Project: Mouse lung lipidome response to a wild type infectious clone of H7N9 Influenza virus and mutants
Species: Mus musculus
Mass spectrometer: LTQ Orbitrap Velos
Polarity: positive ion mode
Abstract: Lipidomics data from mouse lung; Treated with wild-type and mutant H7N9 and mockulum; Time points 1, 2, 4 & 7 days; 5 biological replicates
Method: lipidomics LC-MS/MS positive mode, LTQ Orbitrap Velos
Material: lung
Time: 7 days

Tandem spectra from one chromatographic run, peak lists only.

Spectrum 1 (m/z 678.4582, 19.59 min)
strong (>30%): 620.4595
medium (5-30%): 661.5626 493.5170 660.5936 183.9973 634.5074 633.4383 537.5020
weak (<5%): 615.5012 621.5325 619.6020 524.3309 642.3526 622.5267 659.6115 580.7757 646.6054 617.6127

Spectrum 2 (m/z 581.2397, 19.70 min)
strong (>30%): 337.0229 393.0853 525.1783 469.1161
medium (5-30%): 147.1164 581.2411 239.0461 526.1825 338.0264 394.0887 413.0538 470.1193
weak (<5%): 227.0460 295.1086 141.0695 163.0150 175.0150 283.1085

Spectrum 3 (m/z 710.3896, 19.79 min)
strong (>30%): 637.4183 693.3705 692.5410
medium (5-30%): 525.7289 638.6774 569.4504 650.4500 652.5345 651.6663 636.3918 378.4021 691.5250 668.5543 647.6986 674.6267 496.3152 184.0889 678.3733

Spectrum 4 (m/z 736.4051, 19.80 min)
strong (>30%): 183.9547 718.8652 551.6254
medium (5-30%): 637.3871 184.9199 719.9658 676.4224
weak (<5%): 185.9710 595.4515 704.4236 470.2766 691.5851 638.4277 672.9557 695.2086 476.1218 577.5068 641.3291

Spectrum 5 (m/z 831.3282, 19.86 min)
strong (>30%): 195.0348 184.0722 116.9672
medium (5-30%): 525.1584 207.9978 814.5897
weak (<5%): 324.3447 355.7044 724.6357 297.0165 407.4899 533.8054 624.4026 590.9745 358.7755 471.3379 283.7327

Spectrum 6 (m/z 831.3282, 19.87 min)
strong (>30%): 194.9107
medium (5-30%): 812.5746 813.6135 645.5916 646.5283
weak (<5%): 690.6703 743.5140 772.6891 795.6129 771.3558 659.3910 689.7595 786.4930 184.1395 794.5381

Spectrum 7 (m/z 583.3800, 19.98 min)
strong (>30%): 527.1830
medium (5-30%): 526.1808 395.0900 394.0878 471.1205 339.0273 338.0252 393.0842 470.1179
weak (<5%): 337.0221

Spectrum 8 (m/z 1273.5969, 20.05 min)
strong (>30%): 637.3270 581.3041
medium (5-30%): 525.2842
weak (<5%): 469.2217 638.3107

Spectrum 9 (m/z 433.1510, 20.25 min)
strong (>30%): 335.1880 377.1058 321.0084
medium (5-30%): 279.1052 271.2130 322.9308 415.4139 215.1432 245.0014 223.0906
weak (<5%): 388.2545 387.3911 375.3623

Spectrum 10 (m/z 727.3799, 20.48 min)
strong (>30%): 669.3260 613.2652 369.1810
medium (5-30%): 557.2015 184.0726 313.1195 219.1728 615.2852 588.4413 246.7331 300.9101 441.7929 246.9219 235.9970
weak (<5%): 164.8219 490.0914 277.1800 117.0695

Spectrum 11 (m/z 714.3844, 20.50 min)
strong (>30%): 613.2661 669.3285 369.1810 557.2037
medium (5-30%): 313.1184
weak (<5%): 283.1080 181.0251 245.0925

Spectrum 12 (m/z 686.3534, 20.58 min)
strong (>30%): 669.3868 183.9979 431.0491
medium (5-30%): 546.3542 668.4595 429.0895 430.0729 357.1223 342.9897 545.3922
weak (<5%): 341.1357 356.0221 623.4671 667.6205 628.3735 641.4870 431.9813 355.0446

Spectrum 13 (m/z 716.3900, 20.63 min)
strong (>30%): 615.2723 671.3343 370.1841 614.2686
medium (5-30%): 559.2090 371.1866 369.1809 184.0723 558.2066 670.3291 314.1217 313.1189 181.0253
weak (<5%): 315.1242 557.2051 284.1123 613.2593 283.1072

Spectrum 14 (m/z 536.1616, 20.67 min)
strong (>30%): 299.0602 281.0497 149.0440 415.0344
medium (5-30%): 184.0722 344.9744 104.1065 221.0830 359.0266 341.0159 167.0545 223.0622 326.9640 173.0798 239.0935
weak (<5%): 225.0416 147.0648 355.0680

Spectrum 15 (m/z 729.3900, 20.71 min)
strong (>30%): 671.3778 670.4786
medium (5-30%): 711.6260 669.4426 546.1279 653.4689
weak (<5%): 631.5122 544.5023 697.3774 710.6263 184.0628 547.4453 624.6774 625.3264 648.1063 391.3586

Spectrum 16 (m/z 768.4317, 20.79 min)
strong (>30%): 100.1116 669.3273 613.2650 369.1806
medium (5-30%): 557.2028 184.0721 313.1183
weak (<5%): 283.1068 181.0250

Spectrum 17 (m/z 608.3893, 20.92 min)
strong (>30%): 184.0255
medium (5-30%): 590.4315 467.3563
weak (<5%): 591.4642 545.4772

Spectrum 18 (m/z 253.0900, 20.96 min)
strong (>30%): 235.1983 210.9868 195.0103
medium (5-30%): 217.1910 193.0892 197.2272 236.1844 169.0824
weak (<5%): 211.8679 151.1091 123.1031 189.2194 127.1643 209.1763 177.1346 155.1440

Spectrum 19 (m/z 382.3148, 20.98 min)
strong (>30%): 103.0393 175.0455 337.2144 364.3001
medium (5-30%): 365.2595 290.3618 340.0888
weak (<5%): 326.2329 319.3924 323.2158 308.1977 322.3338 272.2845 174.1403 122.9986 242.1540 289.1596

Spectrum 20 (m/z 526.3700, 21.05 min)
strong (>30%): 184.0722 104.1065 185.0759
medium (5-30%): 186.0765 526.3745 105.1099 508.3640 470.1184
weak (<5%): 283.2620 199.1314

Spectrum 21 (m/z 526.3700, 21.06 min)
strong (>30%): 508.4026
medium (5-30%): 507.4321 184.0175 185.0255
weak (<5%): 186.0203 506.3787

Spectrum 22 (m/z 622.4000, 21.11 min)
strong (>30%): 184.0297 577.4831 578.4839
medium (5-30%): 481.3971 604.3741
weak (<5%): 562.4453 576.5417

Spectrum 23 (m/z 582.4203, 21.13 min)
strong (>30%): 526.2156 524.4108
medium (5-30%): 525.2629 564.3945 519.5002 565.3934 537.4449 441.3368 527.2745
weak (<5%): 501.4632 523.4734 371.1671 342.1516 552.3427

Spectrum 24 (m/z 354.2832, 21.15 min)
strong (>30%): 103.0534 175.0370 337.2316
medium (5-30%): 336.3619 309.1595 266.9972
weak (<5%): 295.2516 319.3915

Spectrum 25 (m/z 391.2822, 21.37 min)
strong (>30%): 279.0908 148.9468 113.0554
medium (5-30%): 166.9813 261.0930 373.3298 195.1014
weak (<5%): 260.2808 251.0574 374.3080

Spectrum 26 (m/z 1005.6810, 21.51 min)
strong (>30%): 524.4288 482.4417 987.7666 988.7854 746.2118 977.6990 618.2906
medium (5-30%): 973.7488 624.3644 525.4287 888.6936 942.9572 837.6882 945.9316 741.7726 585.5816 546.3567 863.8420

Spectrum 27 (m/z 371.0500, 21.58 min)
strong (>30%): 355.0871 329.0010
medium (5-30%): 353.2281 259.2359 194.9815 310.9821 147.0874 352.3356 294.9573 241.2278 129.0405 283.1650 355.7823
weak (<5%): 325.3275 268.9305 309.2935 268.2601 330.0843

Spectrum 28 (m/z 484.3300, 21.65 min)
strong (>30%): 343.3098
medium (5-30%): 341.3035 342.3063 104.1064
weak (<5%): 125.0953 100.1119 312.3155 171.1003 428.1801 101.0598 184.0724

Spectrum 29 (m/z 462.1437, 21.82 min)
strong (>30%): 445.1931
medium (5-30%): 444.4286 443.3676 399.3195 341.4004
weak (<5%): 417.3456 342.4214

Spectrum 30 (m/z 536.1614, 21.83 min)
strong (>30%): 299.0601 281.0495 149.0440 344.9743
medium (5-30%): 415.0343 359.0264 167.0544 221.0829 184.0721 326.9640 341.0159 223.0621 225.0415 239.0932 104.1064
weak (<5%): 147.0646 283.0279 355.0696

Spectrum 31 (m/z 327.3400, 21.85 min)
strong (>30%): 98.9836 174.9908
weak (<5%): 250.9967 109.1006 95.0856 97.1000

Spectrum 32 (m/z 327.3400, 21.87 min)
strong (>30%): 251.0225
medium (5-30%): 309.2347 253.1954 174.9242 267.2731
weak (<5%): 282.2127 295.2390 291.2309 285.1011 281.3437 251.9659 239.2451 269.1757

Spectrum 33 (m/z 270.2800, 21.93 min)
strong (>30%): 252.1962 253.2067 158.1757
medium (5-30%): 235.2458 261.2003 225.0297 104.1294 216.1564 210.1251 228.1797
weak (<5%): 199.1986 195.1406 196.1875 224.1974 137.1725 192.1819 171.1026 242.1134

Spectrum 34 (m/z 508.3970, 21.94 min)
strong (>30%): 104.1065 448.2879
medium (5-30%): 184.0719 449.2906 163.0144 124.9991 181.0243 447.2825 149.0233
weak (<5%): 367.3192 164.0186 97.1003 95.0848 182.0289

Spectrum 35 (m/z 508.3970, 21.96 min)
strong (>30%): 445.3027 463.3304
medium (5-30%): 307.1621 490.4146 508.3931 367.3197 448.3304
weak (<5%): 444.1613 449.2813 462.5366 447.3170 305.1162

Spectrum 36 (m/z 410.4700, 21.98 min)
strong (>30%): 410.4641
medium (5-30%): 216.9414 392.2975
weak (<5%): 365.2463 393.2460 350.3846 123.0552 347.1476 97.1366 369.0742 280.2087 165.0599 336.1858 364.4325 141.1611 203.9025 307.2141 367.3370

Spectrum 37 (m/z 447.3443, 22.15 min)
strong (>30%): 431.1013 289.1143 141.0687 429.3227
medium (5-30%): 307.1673 387.2678 99.1188 430.2948 402.3156 311.3187 149.0314 366.2362 323.3396 384.2691
weak (<5%): 313.3635 162.9268 287.6979 389.1591

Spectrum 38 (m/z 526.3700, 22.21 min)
strong (>30%): 184.0721 104.1064 185.0758 465.2326
medium (5-30%): 186.0765 526.3745 105.1097 167.9785 508.3630
weak (<5%): 470.1195 124.9987

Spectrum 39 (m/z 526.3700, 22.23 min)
strong (>30%): 508.4109
medium (5-30%): 465.2269 184.0066 436.4113 463.2928 509.3499
weak (<5%): 184.9970 185.9986 481.4490 506.4931 507.4081

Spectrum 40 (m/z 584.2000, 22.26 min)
strong (>30%): 373.0490 371.0906
medium (5-30%): 372.0853 521.1550 357.0638
weak (<5%): 373.7203 222.9951 447.1129 225.0309

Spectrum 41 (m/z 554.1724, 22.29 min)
strong (>30%): 537.4801 509.4873 491.4020
medium (5-30%): 536.4271 371.1744 535.5118 473.4572 508.7813 494.4054
weak (<5%): 223.1119 490.4875 413.3801 496.4982 455.3731 297.2021 183.9198 265.2204 519.2469

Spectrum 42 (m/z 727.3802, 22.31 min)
strong (>30%): 629.5775 709.7097 667.5676 668.7023 669.4552 184.0249 664.4614 708.6493
medium (5-30%): 607.7177 682.5005 628.5613 653.4591 695.6017 387.2964 471.1345 586.4808 666.5784 694.6793

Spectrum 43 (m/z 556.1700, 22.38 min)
strong (>30%): 538.4646 539.4808 493.4534 511.4291
medium (5-30%): 313.1843 510.5357 475.4909 316.2096 492.5643 389.3251 498.4676 283.2259 311.3747 457.3951 496.3908 482.3158 537.5214 371.2538

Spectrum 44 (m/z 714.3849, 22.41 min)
strong (>30%): 613.2654 669.3276 369.1808 557.2031
medium (5-30%): 313.1183 283.1076 184.0720 181.0249
weak (<5%): 245.0922 383.1953 353.1850

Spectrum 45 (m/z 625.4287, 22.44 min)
strong (>30%): 607.5537 219.1845 484.4169
medium (5-30%): 608.3439 580.4414 567.4985 562.5182 606.5543 440.4671 579.6357 221.0083 339.3080 296.1410 369.2094 483.3853 482.5484 564.4838 565.3840

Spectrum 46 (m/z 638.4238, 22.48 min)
strong (>30%): 583.2451 100.1116
medium (5-30%): 527.1827 184.0719 582.2407 301.2090 526.1782 394.0867 395.0865
weak (<5%): 393.0784 185.0762 101.1144 219.1739 194.0217 195.0355 339.0204 386.7704 306.1957

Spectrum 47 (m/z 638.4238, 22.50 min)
strong (>30%): 583.3005
medium (5-30%): 621.5220 594.5444 582.2888 498.4795 593.6095 622.4546 579.4056 581.4802 576.5344 620.7034 558.5710
weak (<5%): 454.4217 584.3593 399.2511 184.0871 580.6888 527.3694

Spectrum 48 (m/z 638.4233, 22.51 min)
strong (>30%): 582.2422 526.1796
medium (5-30%): 100.1116 184.0722 581.2390 525.1780 394.0880 393.0844
weak (<5%): 470.1158 337.0229 338.0247 497.3765 456.9514 385.0292 332.9966

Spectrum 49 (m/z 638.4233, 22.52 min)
strong (>30%): 582.3011
medium (5-30%): 581.2227 593.4783 497.4483
weak (<5%): 184.1115 620.2606 575.4799 583.3020 621.3568 526.3426 557.5374

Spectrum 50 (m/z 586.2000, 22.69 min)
strong (>30%): 375.0752 373.0847 374.0771
medium (5-30%): 523.2125 372.1039 568.2262 371.0786 541.3979 522.5881 225.0723
weak (<5%): 359.1226 357.1400 449.1868 569.4942 540.3896 505.5154 299.1249 223.9940

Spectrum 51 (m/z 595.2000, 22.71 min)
strong (>30%): 577.4473 535.4375
medium (5-30%): 576.6245 454.4765 549.7384 550.5388 393.4407 537.3724 559.5203 317.2198 578.3862 488.1735 481.3873 513.3491 565.2198 483.5863 464.7628 401.3258

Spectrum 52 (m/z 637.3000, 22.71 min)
strong (>30%): 581.2388 525.1764
medium (5-30%): 393.0843 337.0218 184.0721 469.1148 637.2973 100.1117
weak (<5%): 353.1855 239.0456 147.1160

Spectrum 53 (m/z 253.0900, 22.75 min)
strong (>30%): 235.1422 210.9413 195.0170
medium (5-30%): 217.1678 192.9853 197.1393 236.0196 207.1942
weak (<5%): 169.1035 161.1853 125.0496 123.1080 189.2094 165.0642 137.0828 151.0932 177.1215 147.0848

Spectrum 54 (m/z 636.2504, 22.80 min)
strong (>30%): 591.5607 618.5092 617.4796 183.9596
medium (5-30%): 495.4549 371.0493 573.3710 619.3555 309.2105 392.2896 576.4422 494.5397 601.7023 590.6002 577.4562 451.4127 592.5473 575.5147

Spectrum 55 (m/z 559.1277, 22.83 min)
strong (>30%): 541.4170 540.7643 495.4765 496.3451 514.4523
medium (5-30%): 542.4171 499.4376 501.1987 195.0166 477.3153 523.3757 461.3593 513.4617 311.3303 543.1750 460.3917 441.4154 365.2521

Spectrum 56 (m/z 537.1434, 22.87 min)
strong (>30%): 300.0605 299.0600 149.0439 282.0497 281.0496 416.0346
medium (5-30%): 345.9745 344.9739 360.0266 167.0543 415.0348 150.0426 419.8492 342.0176 221.0827 478.8603 223.0620 222.0841

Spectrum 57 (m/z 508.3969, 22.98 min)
strong (>30%): 445.3050 307.1618 463.3481
medium (5-30%): 490.3621
weak (<5%): 367.3226 289.2580 421.3912 445.9648 141.0834

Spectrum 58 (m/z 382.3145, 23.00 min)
strong (>30%): 103.0486 364.3180 175.1659 337.1691
medium (5-30%): 322.3744 341.2532 365.2631 323.3663 269.2850 270.2943 338.3006
weak (<5%): 325.3670 340.3440 174.1028 346.3009 326.3909 277.3244 329.3034

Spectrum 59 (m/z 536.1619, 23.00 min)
strong (>30%): 299.0600 281.0495 149.0440 344.9742
medium (5-30%): 415.0343 167.0544 359.0262 221.0828 223.0620 341.0156 326.9639 225.0414 239.0936 147.0646
weak (<5%): 184.0720 355.0660 104.1066 100.1116

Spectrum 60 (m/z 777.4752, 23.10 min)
strong (>30%): 696.4276
medium (5-30%): 640.4188 759.3809 377.2308 592.6016 321.1286 584.3853
weak (<5%): 422.3341 528.2933 714.4523 658.5093 463.3228 508.3636 602.4083 695.4006 191.1539 184.0276

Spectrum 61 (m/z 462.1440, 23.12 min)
strong (>30%): 445.1249
medium (5-30%): 444.4689 399.2253 417.1898
weak (<5%): 443.3695 445.7607 377.1326 381.2839

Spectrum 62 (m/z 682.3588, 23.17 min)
strong (>30%): 581.2382 637.2972
medium (5-30%): 525.1771 377.2408 184.0722 353.1847
weak (<5%): 378.2425 327.2234 100.1116 507.1720 497.3848 393.0817

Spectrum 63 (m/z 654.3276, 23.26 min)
strong (>30%): 637.4760 636.5273
medium (5-30%): 591.5735 390.3409 609.5737 611.2242 513.3186 265.1821 469.4551 573.5116 341.4051 596.4963 398.1631 531.5056
weak (<5%): 622.4143 635.8743 556.5458 608.8094

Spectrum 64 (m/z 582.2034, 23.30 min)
strong (>30%): 371.1080 526.2383 519.3459
medium (5-30%): 564.4827 537.4546 441.5249 565.4969 525.4635 563.5211 501.4994
weak (<5%): 355.1476 223.0721 483.4916 536.6157 447.0254 342.1740 524.4699 297.1782

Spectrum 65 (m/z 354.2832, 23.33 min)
strong (>30%): 103.0744 175.0876 337.2624
medium (5-30%): 336.3331 309.2432
weak (<5%): 267.0224 295.2123

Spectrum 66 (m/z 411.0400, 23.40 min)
strong (>30%): 217.0165
weak (<5%): 369.1228 327.0773

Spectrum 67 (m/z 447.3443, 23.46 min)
strong (>30%): 391.1200 431.1327 289.1051 335.1535 141.1118
medium (5-30%): 429.3965 307.1488 294.3651 279.1773 85.0838 271.3132 99.0824 391.9750 384.3123 223.0849 402.3925
weak (<5%): 259.1092 387.1533

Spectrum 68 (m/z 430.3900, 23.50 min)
strong (>30%): 311.2930 430.3866
weak (<5%): 360.0267 370.3012

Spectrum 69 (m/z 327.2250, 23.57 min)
strong (>30%): 250.9226
medium (5-30%): 309.2435 174.9990 310.1180 253.1138
weak (<5%): 88.1181 267.1929 291.2872 285.1907 295.1947 271.2072 197.1315 299.2382 282.2681 137.0843 179.0941

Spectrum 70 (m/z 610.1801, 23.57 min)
strong (>30%): 285.0079 355.0677 221.0828 149.0439 299.0600 281.0495 184.0720
medium (5-30%): 239.0933 400.9829 344.9736 266.9976 418.9923 225.0414 167.0542 268.9756 415.0341
weak (<5%): 326.9665 167.9788

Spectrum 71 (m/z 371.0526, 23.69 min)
strong (>30%): 329.0110 355.0728
medium (5-30%): 194.9596 353.1664 259.1199 311.1118 241.0770 128.9836 295.0159 146.9674 310.3309 352.4163 325.2296
weak (<5%): 283.0099 354.4051 268.2976 326.2373 203.0362

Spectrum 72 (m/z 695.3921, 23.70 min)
strong (>30%): 637.3372 581.2762
medium (5-30%): 184.0719 353.1849 695.3908
weak (<5%): 146.9822 185.0748 278.0999 284.8094 413.9362 154.0911 141.9774

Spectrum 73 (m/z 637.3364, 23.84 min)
strong (>30%): 353.1858 165.0302 297.1236
medium (5-30%): 581.2852 241.0611 525.2227 337.0221 393.0844 637.3390 525.1577 147.1161 229.0973 239.0818 581.2112
weak (<5%): 469.1121 469.1550 173.0350 184.0723

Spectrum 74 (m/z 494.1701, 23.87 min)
strong (>30%): 449.3975 476.3958
medium (5-30%): 431.3763 475.4258 477.3416 445.2251 184.1406 448.1171
weak (<5%): 307.2853 434.2255 436.5123 433.3835 450.4227 293.1503 420.3722 458.5381 435.3255 421.3907
